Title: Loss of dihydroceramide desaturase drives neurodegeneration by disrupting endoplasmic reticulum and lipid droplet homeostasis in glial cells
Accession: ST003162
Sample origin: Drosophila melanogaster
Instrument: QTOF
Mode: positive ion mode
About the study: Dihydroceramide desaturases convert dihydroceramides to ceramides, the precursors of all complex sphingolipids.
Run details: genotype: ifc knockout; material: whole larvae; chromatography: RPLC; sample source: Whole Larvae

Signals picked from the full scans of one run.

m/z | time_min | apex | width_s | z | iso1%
1135.718 | 17.76 | 1.5e3 | 5 | 1 | 66
81.913 | 17.77 | 1.4e3 | 23 | - | -
770.571 | 17.77 | 1.8e3 | 6 | - | -
573.489 | 17.80 | 2.3e3 | 8 | - | -
425.214 | 17.81 | 1.8e3 | 51 | - | -
593.424 | 17.81 | 1.6e3 | 9 | - | -
692.615 | 17.82 | 1.9e3 | 6 | 1 | 63
713.556 | 17.86 | 2.4e3 | 6 | - | -
804.575 | 17.86 | 1.5e3 | 6 | - | -
691.574 | 17.87 | 6.7e3 | 6 | 1 | 43
220.935 | 17.88 | 1.8e3 | 51 | - | -
129.139 | 17.88 | 1.7e3 | 50 | - | -
569.569 | 17.93 | 1.5e3 | 18 | - | -
568.566 | 17.97 | 2.7e3 | 16 | - | -
575.466 | 17.98 | 2.5e3 | 6 | - | -
813.559 | 17.98 | 1.6e3 | 6 | 1 | 66
320.256 | 17.98 | 1.4e3 | 50 | - | -
591.438 | 17.99 | 1.6e3 | 6 | - | -
732.553 | 18.01 | 6.2e3 | 9 | 1 | 45
754.536 | 18.01 | 1.9e3 | 9 | 1 | 61
578.659 | 18.02 | 2.3e3 | 7 | 1 | 41
123.090 | 18.02 | 2.0e3 | 34 | - | -
655.469 | 18.02 | 2.5e3 | 12 | - | -
635.543 | 18.03 | 1.4e3 | 10 | - | -
752.600 | 18.04 | 2.9e3 | 11 | 1 | 55
730.617 | 18.05 | 1.6e3 | 10 | - | -
639.495 | 18.06 | 4.3e3 | 11 | - | -
490.425 | 18.06 | 2.1e3 | 10 | - | -
598.587 | 18.07 | 1.5e3 | 7 | - | -
640.662 | 18.07 | 1.9e3 | 9 | - | -
641.656 | 18.08 | 3.8e3 | 6 | 1 | 49
84.960 | 18.08 | 3.5e3 | 169 | - | -
627.640 | 18.08 | 2.3e3 | 6 | 1 | 56
584.572 | 18.08 | 1.8e3 | 6 | 1 | 55
624.640 | 18.09 | 6.0e3 | 10 | 1 | 46
578.490 | 18.09 | 5.1e3 | 6 | 1 | 44
560.518 | 18.09 | 2.2e3 | 10 | - | -
110.009 | 18.10 | 1.6e3 | 42 | - | -
537.535 | 18.11 | 9.7e3 | 11 | 1 | 41
577.444 | 18.11 | 9.6e3 | 7 | 1 | 39
593.419 | 18.11 | 5.8e3 | 6 | 1 | 40
656.581 | 18.11 | 2.3e3 | 6 | 1 | 50
642.565 | 18.11 | 1.8e3 | 5 | - | -
639.659 | 18.12 | 6.4e3 | 11 | - | -
559.517 | 18.12 | 5.0e3 | 11 | - | -
640.499 | 18.12 | 1.9e3 | 12 | - | -
595.588 | 18.12 | 1.6e3 | 10 | - | -
634.540 | 18.12 | 2.7e3 | 11 | - | -
82.914 | 18.14 | 1.7e3 | 11 | - | -
601.478 | 18.16 | 1.4e3 | 13 | - | -
878.585 | 18.16 | 1.4e3 | 6 | - | -
810.598 | 18.17 | 5.1e3 | 8 | 1 | 56
815.635 | 18.19 | 2.1e3 | 10 | 1 | 46
791.625 | 18.21 | 1.6e3 | 7 | - | -
814.631 | 18.21 | 3.9e3 | 9 | - | -
682.597 | 18.22 | 2.3e3 | 6 | 1 | 50
668.583 | 18.22 | 1.5e3 | 7 | - | -
619.434 | 18.23 | 7.9e3 | 6 | 1 | 38
704.557 | 18.26 | 2.3e3 | 6 | 1 | 58
146.165 | 18.31 | 5.7e3 | 47 | - | -
645.449 | 18.34 | 6.7e3 | 7 | 1 | 52
694.597 | 18.34 | 1.4e3 | 5 | 1 | 56
629.475 | 18.35 | 9.7e3 | 6 | 1 | 39
164.922 | 18.35 | 2.1e3 | 42 | - | -
708.614 | 18.36 | 2.0e3 | 6 | 1 | 53
818.590 | 18.37 | 2.5e3 | 6 | 1 | 69
123.090 | 18.38 | 2.1e3 | 121 | - | -
563.465 | 18.41 | 3.0e3 | 6 | 1 | 36
800.624 | 18.41 | 1.5e3 | 8 | - | -
579.436 | 18.41 | 1.5e3 | 6 | - | -
155.129 | 18.41 | 2.2e3 | 79 | - | -
815.635 | 18.41 | 2.1e3 | 8 | - | -
805.581 | 18.42 | 1.7e3 | 9 | 1 | 67
814.633 | 18.44 | 3.5e3 | 8 | - | -
1072.306 | 18.45 | 2.7e3 | 4 | 1 | 78
730.572 | 18.46 | 2.2e3 | 7 | 1 | 63
792.555 | 18.49 | 6.2e3 | 10 | 1 | 51
768.560 | 18.50 | 7.0e3 | 7 | 1 | 46
790.533 | 18.50 | 4.4e3 | 7 | 1 | 54
1347.881 | 18.50 | 2.6e3 | 6 | 1 | 105
780.586 | 18.50 | 1.8e3 | 9 | - | -
285.243 | 18.51 | 1.7e3 | 5 | - | -
778.589 | 18.52 | 6.8e3 | 8 | 1 | 59
657.468 | 18.52 | 2.7e3 | 6 | 1 | 50
1342.925 | 18.52 | 2.4e3 | 5 | 1 | 91
772.587 | 18.52 | 2.4e3 | 9 | - | -
668.619 | 18.53 | 2.9e3 | 6 | 1 | 51
549.487 | 18.54 | 8.1e3 | 5 | 1 | 42
1155.970 | 18.54 | 4.0e3 | 5 | 1 | 81
650.535 | 18.54 | 2.3e3 | 5 | - | -
313.274 | 18.54 | 2.1e3 | 5 | - | -
567.498 | 18.54 | 1.6e3 | 6 | 1 | 52
655.490 | 18.57 | 1.6e3 | 6 | 1 | 63
610.184 | 18.61 | 4.6e3 | 6 | 1 | 53
311.258 | 18.64 | 2.4e3 | 10 | - | -
339.290 | 18.64 | 2.1e3 | 7 | - | -
1277.942 | 18.64 | 2.1e3 | 6 | 1 | 81
694.634 | 18.64 | 2.0e3 | 6 | 1 | 52
575.503 | 18.65 | 3.9e3 | 7 | - | -
683.485 | 18.65 | 1.8e3 | 8 | 1 | 47
